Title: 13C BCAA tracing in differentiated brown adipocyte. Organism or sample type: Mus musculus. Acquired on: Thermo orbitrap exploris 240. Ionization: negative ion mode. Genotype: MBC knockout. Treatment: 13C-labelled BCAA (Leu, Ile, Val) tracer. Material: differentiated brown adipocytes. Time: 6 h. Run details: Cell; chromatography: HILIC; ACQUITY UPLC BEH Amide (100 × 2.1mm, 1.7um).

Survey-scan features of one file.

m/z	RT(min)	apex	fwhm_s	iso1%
349.968	7.62	1.2e5	2	-
260.873	7.62	1.0e5	2	-
175.014	7.62	8.4e4	6	-
131.026	7.62	8.2e4	4	-
281.058	7.62	6.9e4	3	-
311.856	7.62	6.6e4	10	-
145.042	7.63	4.7e5	2	-
161.046	7.63	2.7e5	47	8
96.958	7.63	1.9e5	3	-
96.962	7.63	1.8e5	3	-
232.883	7.63	1.4e5	3	-
416.022	7.63	1.3e5	91	-
234.932	7.63	9.8e4	3	-
704.042	7.65	9.4e5	3	27
314.877	7.65	7.2e5	3	-
171.006	7.65	4.7e5	4	-
336.859	7.65	4.6e5	4	-
73.029	7.65	3.1e5	97	-
302.534	7.65	3.0e5	4	31
98.964	7.65	2.4e5	3	-
97.959	7.65	2.4e5	3	-
218.905	7.65	1.6e5	4	-
176.933	7.65	1.1e5	4	-
300.040	7.65	9.6e4	3	-
203.074	7.65	9.4e4	5	-
230.982	7.65	8.9e4	3	-
203.086	7.65	7.2e4	4	-
79.957	7.65	6.4e4	3	-
145.042	7.66	7.2e5	3	-
251.959	7.66	5.7e5	4	-
189.032	7.66	5.3e5	5	-
119.035	7.66	5.2e5	27	6
726.024	7.66	2.6e5	3	22
127.031	7.66	2.2e5	6	-
101.052	7.66	2.0e5	6	-
328.941	7.66	1.8e5	3	-
143.035	7.66	1.7e5	6	18
178.963	7.66	1.1e5	6	-
748.006	7.66	9.9e4	3	-
311.925	7.66	8.6e4	3	-
193.045	7.66	7.0e4	5	-
118.942	7.66	6.8e4	5	-
270.926	7.68	3.8e5	3	-
628.056	7.68	2.9e5	4	-
153.991	7.68	2.8e5	7	-
270.970	7.68	2.3e5	3	-
312.856	7.68	1.7e5	7	-
306.857	7.68	1.3e5	9	-
309.856	7.68	1.3e5	9	-
390.991	7.68	1.3e5	3	-
348.909	7.68	1.1e5	3	-
308.855	7.68	8.7e4	8	-
306.963	7.68	7.4e4	3	-
314.858	7.68	7.1e4	9	-
168.991	7.69	7.7e5	4	-
270.932	7.69	5.9e5	4	-
261.002	7.69	5.4e5	4	-
96.970	7.69	5.0e5	5	-
305.028	7.69	4.7e5	3	-
338.988	7.69	3.9e5	2	-
352.045	7.69	3.1e5	3	-
400.971	7.69	3.0e5	2	-
402.987	7.69	2.6e5	2	-
326.005	7.69	2.3e5	3	-
253.010	7.69	2.3e5	7	-
760.069	7.69	1.9e5	4	-
303.012	7.69	1.7e5	4	-
172.010	7.69	1.5e5	4	-
258.986	7.69	1.4e5	4	-
496.074	7.69	1.3e5	5	19
212.963	7.69	1.0e5	4	-
326.989	7.69	8.2e4	4	-
518.069	7.69	8.0e4	3	-
234.002	7.69	7.5e4	4	-
181.986	7.69	7.3e4	7	-
782.052	7.69	6.8e4	3	-
540.054	7.70	8.0e5	3	14
744.106	7.70	5.0e5	4	25
248.984	7.70	4.9e5	5	-
226.996	7.70	4.5e5	4	-
246.968	7.70	3.4e5	4	-
337.035	7.70	2.9e5	3	16
73.568	7.70	2.6e5	2	-
834.116	7.70	2.5e5	3	-
88.040	7.70	2.1e5	123	-
326.961	7.70	1.9e5	4	-
308.978	7.70	1.7e5	5	-
154.975	7.70	1.6e5	6	-
684.084	7.70	1.5e5	4	23
324.946	7.70	1.5e5	4	-
856.098	7.70	1.3e5	3	-
304.044	7.70	1.3e5	3	-
385.013	7.70	1.1e5	3	-
424.049	7.70	9.8e4	4	-
353.029	7.70	8.9e4	4	-
232.952	7.70	6.8e4	4	-
377.066	7.72	3.2e5	3	-
535.037	7.72	2.7e5	3	-
235.992	7.72	1.9e5	7	-
310.994	7.72	1.7e5	4	-
232.925	7.72	8.9e4	7	-
155.002	7.73	9.3e5	14	-
236.988	7.73	7.9e5	7	6
305.045	7.73	1.1e5	7	-
290.100	7.73	9.3e4	3	-
356.881	7.73	7.0e4	6	-
189.052	7.74	6.2e5	3	-
138.980	7.74	4.8e5	11	-
132.030	7.74	4.7e5	10	-
415.062	7.74	3.3e5	3	-
235.954	7.77	8.6e5	5	-
313.931	7.77	2.8e5	5	-
278.001	7.77	2.0e5	6	-
232.979	7.77	1.3e5	5	-
220.983	7.77	1.1e5	6	-
196.074	7.77	8.2e4	12	-
180.064	7.77	7.0e4	7	-
172.958	7.78	8.1e5	6	-
613.140	7.78	2.9e5	4	-
236.953	7.78	1.8e5	7	-
223.020	7.78	1.5e5	7	-
208.935	7.78	1.5e5	5	-
196.994	7.78	9.6e4	6	-
146.966	7.78	8.0e4	4	-
181.009	7.78	6.7e4	7	-
238.870	7.78	6.5e4	9	-
323.029	7.80	6.6e5	5	11
484.027	7.80	6.2e4	4	-
216.957	7.81	3.6e5	6	-
294.935	7.81	2.4e5	11	-
312.946	7.81	1.3e5	7	-
401.006	7.81	7.2e4	6	-
311.019	7.81	6.8e4	2	-
390.922	7.81	6.5e4	6	-
78.959	7.83	9.9e5	4	-
88.988	7.83	8.7e5	7	-
443.046	7.83	7.0e5	3	7
632.100	7.83	6.1e5	2	-
566.123	7.83	4.1e5	6	24
319.044	7.83	1.4e5	5	-
621.085	7.83	1.3e5	4	25
603.075	7.83	1.2e5	3	-
278.968	7.83	1.2e5	4	-
238.906	7.83	1.2e5	4	-
307.997	7.83	1.0e5	5	-
350.015	7.83	1.0e5	4	-
310.994	7.83	1.0e5	4	-
229.012	7.83	8.8e4	12	-
301.033	7.83	8.3e4	4	-
382.042	7.83	7.9e4	3	-
310.855	7.83	7.8e4	7	-
315.012	7.83	7.7e4	2	-
168.991	7.83	7.4e4	5	-
306.857	7.83	6.9e4	6	-
361.066	7.83	6.4e4	7	-
300.049	7.83	6.4e4	7	-
96.970	7.84	7.8e5	4	-
154.975	7.84	4.5e5	5	-
192.018	7.84	4.4e5	4	-
118.999	7.84	4.2e5	3	-
136.965	7.84	3.6e5	7	-
232.952	7.84	2.3e5	5	-
288.006	7.84	2.3e5	4	-
776.084	7.84	2.1e5	3	-
798.066	7.84	1.8e5	3	-
378.994	7.84	1.7e5	3	-
465.028	7.84	1.5e5	3	-
676.064	7.84	1.3e5	3	-
174.937	7.84	1.2e5	3	-
499.042	7.84	9.6e4	3	-
120.981	7.84	8.7e4	3	-
202.073	7.84	8.2e4	6	-
247.984	7.84	7.9e4	5	-
415.990	7.84	7.6e4	4	-
252.915	7.84	7.5e4	3	-
270.925	7.84	7.4e4	6	-
309.856	7.84	6.5e4	7	-
470.047	7.84	6.5e4	4	-
399.010	7.84	6.3e4	3	-
205.035	7.85	7.4e5	7	11
191.020	7.85	4.8e5	7	11
314.965	7.85	4.1e5	6	-
207.042	7.85	3.7e5	8	-
314.014	7.85	3.1e5	6	-
288.950	7.85	1.9e5	17	-
303.084	7.85	1.7e5	3	-
310.930	7.85	1.4e5	6	-
455.047	7.85	1.1e5	4	-
312.856	7.85	1.1e5	6	-
313.969	7.85	9.4e4	7	-
210.972	7.85	8.7e4	22	-
820.048	7.85	8.3e4	4	-
166.975	7.85	7.1e4	4	-
312.019	7.85	6.6e4	5	-
287.953	7.85	6.6e4	14	-
347.039	7.87	1.4e5	6	15
262.953	7.87	1.1e5	7	-
396.016	7.87	8.9e4	6	-
181.986	7.87	7.3e4	7	-
236.023	7.88	4.2e5	4	-
587.030	7.88	3.3e5	6	19
297.004	7.88	1.3e5	4	-
189.040	7.88	1.2e5	7	-
129.019	7.88	1.0e5	4	-
209.009	7.88	6.5e4	3	-
289.068	7.90	8.9e5	3	-
445.053	7.90	8.1e5	3	12
271.057	7.90	2.2e5	3	-
467.035	7.90	1.7e5	3	-
260.041	7.90	1.5e5	3	-
155.002	7.91	9.0e5	7	-
175.025	7.91	2.3e5	4	-
273.038	7.91	6.6e4	5	-
359.064	7.92	5.5e5	4	13
441.067	7.92	1.4e5	4	-
168.991	7.95	9.5e4	8	-
247.990	7.95	7.7e4	15	-
561.108	7.96	7.3e4	3	-
376.043	7.98	2.2e5	3	-
398.025	7.98	1.2e5	3	-
210.932	7.98	1.0e5	12	-
237.950	7.98	8.0e4	12	-
208.935	7.99	2.3e5	12	-
588.075	7.99	1.4e5	3	-
232.925	7.99	1.3e5	12	-
313.931	8.01	4.8e5	11	20
278.001	8.01	2.8e5	12	-
179.038	8.01	1.5e5	33	-
196.994	8.01	1.4e5	28	-
173.957	8.01	1.2e5	28	14
246.981	8.01	1.2e5	23	-
133.016	8.01	6.4e4	5	-
232.979	8.02	1.9e5	26	-
146.966	8.02	1.1e5	12	-
305.023	8.02	8.7e4	24	-
181.009	8.02	8.1e4	19	-
259.022	8.03	2.1e5	5	-
580.059	8.03	7.6e4	4	-
263.013	8.03	7.2e4	28	-
426.022	8.05	5.2e5	6	10
448.004	8.05	1.4e5	4	-
117.019	8.06	5.3e5	4	9
161.009	8.06	2.1e5	4	11
677.113	8.06	1.3e5	4	-
322.045	8.06	8.9e4	5	-
166.975	8.08	3.8e5	4	-
244.952	8.08	1.4e5	4	-
322.930	8.08	7.4e4	4	-
205.035	8.09	8.0e5	30	13
310.958	8.09	7.1e5	4	5
78.959	8.09	6.8e5	7	-
207.042	8.09	4.8e5	7	-
176.957	8.09	2.0e5	6	-
261.073	8.09	1.6e5	4	-
328.940	8.09	1.2e5	7	-
233.952	8.09	9.0e4	6	-
332.940	8.09	7.7e4	3	-
322.958	8.09	6.8e4	3	-
370.924	8.09	6.8e4	3	-
310.930	8.10	9.2e5	7	-
254.900	8.10	3.3e5	5	-
214.942	8.10	2.7e5	6	-
121.088	8.10	2.1e5	7	-
258.960	8.10	1.7e5	6	-
311.929	8.10	9.0e4	7	28
194.030	8.10	8.9e4	4	-
406.917	8.10	8.7e4	7	-
274.934	8.10	8.6e4	7	-
288.997	8.10	7.4e4	3	-
288.084	8.10	6.4e4	4	-
338.067	8.12	2.6e5	3	-
362.050	8.12	9.5e4	5	-
196.976	8.13	6.9e5	3	-
247.057	8.13	1.4e5	3	-
233.957	8.13	8.0e4	7	-
282.958	8.14	8.7e4	20	-
158.993	8.14	7.7e4	5	-
178.973	8.16	2.6e5	36	-
260.976	8.16	1.2e5	20	-
317.028	8.16	1.1e5	2	-
412.068	8.16	1.1e5	2	-
577.012	8.16	1.0e5	3	-
134.018	8.17	2.3e5	7	-
173.009	8.17	1.3e5	30	15
155.002	8.19	9.8e5	20	-
207.042	8.19	3.4e5	23	-
111.009	8.19	3.4e5	10	-
402.995	8.19	1.6e5	4	-
189.004	8.19	1.2e5	5	-
195.033	8.19	9.0e4	10	-
292.995	8.19	7.9e4	5	-
184.002	8.19	7.2e4	6	-
174.947	8.20	2.2e5	7	-
441.033	8.20	1.2e5	6	-
289.116	8.20	1.0e5	3	-
236.957	8.20	7.2e4	5	-
218.947	8.20	6.9e4	5	-
518.984	8.21	7.5e4	5	-
140.012	8.23	2.8e5	7	-
222.015	8.23	2.0e5	7	-
179.038	8.23	1.6e5	7	-
304.018	8.23	7.9e4	7	-
610.113	8.23	7.5e4	5	-
237.989	8.23	7.1e4	8	-
96.970	8.24	7.0e5	12	-
121.089	8.25	2.3e5	38	-
259.022	8.25	2.3e5	4	-
292.947	8.27	8.9e5	3	-
184.986	8.27	2.4e5	8	-
293.997	8.27	8.5e4	26	-
406.543	8.27	7.5e4	2	-
495.957	8.27	6.4e4	6	-
469.027	8.27	6.2e4	3	-
161.046	8.28	2.3e5	68	-
111.020	8.28	9.8e4	128	-
425.080	8.28	8.3e4	7	25
172.958	8.29	9.9e5	8	-
527.971	8.34	5.9e5	4	-
111.009	8.34	3.0e5	17	-
587.979	8.34	2.9e5	4	-
549.953	8.34	1.8e5	4	-
408.958	8.34	1.4e5	2	-
214.942	8.34	1.3e5	11	-
609.961	8.34	1.3e5	4	18
263.475	8.34	1.1e5	4	-
293.486	8.34	8.1e4	4	-
202.084	8.34	6.6e4	16	-
603.955	8.34	6.5e4	6	-
625.948	8.34	6.4e4	4	-
234.941	8.35	9.1e5	4	-
136.965	8.35	5.9e5	12	-
119.035	8.35	4.0e5	44	-
312.919	8.35	2.6e5	3	-
256.923	8.35	7.2e4	4	-
179.038	8.38	1.4e5	5	-
305.045	8.38	7.6e4	31	-
313.924	8.39	2.0e5	4	-
521.984	8.39	1.8e5	5	-
236.988	8.40	3.6e5	32	-
667.065	8.40	1.0e5	4	24
235.992	8.40	8.9e4	20	-
611.145	8.42	8.9e5	3	28
242.080	8.42	5.8e5	10	8
305.069	8.42	2.7e5	3	25
633.127	8.42	1.8e5	3	31
504.943	8.42	1.3e5	3	-
202.085	8.42	7.2e4	50	-
482.961	8.43	7.4e5	3	13
372.961	8.43	3.9e5	3	-
520.999	8.43	3.4e5	3	13
502.989	8.43	2.3e5	5	-
503.973	8.43	2.1e5	3	-
542.982	8.43	1.1e5	3	-
191.014	8.43	1.0e5	24	-
455.996	8.43	1.0e5	3	-
202.073	8.43	7.9e4	11	-
394.942	8.43	7.6e4	2	-
602.990	8.43	7.1e4	4	-
564.952	8.43	6.2e4	3	-
298.913	8.44	4.5e5	3	-
96.960	8.44	4.3e5	9	-
294.994	8.44	3.4e5	16	-
372.970	8.44	3.0e5	16	-
316.924	8.44	2.5e5	3	-
168.043	8.44	2.3e5	9	-
314.965	8.44	2.1e5	15	-
196.895	8.44	1.5e5	15	-
518.984	8.44	1.4e5	6	-
373.945	8.44	1.1e5	3	-
270.925	8.44	1.0e5	10	-
143.916	8.44	8.4e4	17	-
174.937	8.44	8.2e4	8	-
274.872	8.44	7.9e4	9	-
262.953	8.44	7.8e4	32	-
371.974	8.44	7.7e4	9	-
134.047	8.46	1.1e5	86	-
191.026	8.46	9.1e4	13	-
372.913	8.46	7.5e4	4	-
324.083	8.46	6.3e4	11	-
174.947	8.47	4.5e5	18	-
495.957	8.47	6.6e4	6	-
195.906	8.49	8.4e5	16	10
481.977	8.49	1.5e5	4	-
497.972	8.49	1.3e5	3	-
479.962	8.49	9.4e4	6	-
323.989	8.50	2.1e5	4	-
234.914	8.50	1.5e5	18	-
346.934	8.50	9.8e4	3	-
273.891	8.50	8.0e4	16	-
537.978	8.50	7.7e4	3	-
252.924	8.51	3.6e5	14	-
338.988	8.51	2.9e5	7	7
273.883	8.51	2.6e5	28	9
196.904	8.51	7.7e4	18	25
314.908	8.53	4.8e5	3	-
388.907	8.53	2.4e5	6	15
322.958	8.53	1.9e5	3	-
330.902	8.53	1.6e5	11	17
176.936	8.53	1.2e5	5	-
312.891	8.53	1.2e5	10	-
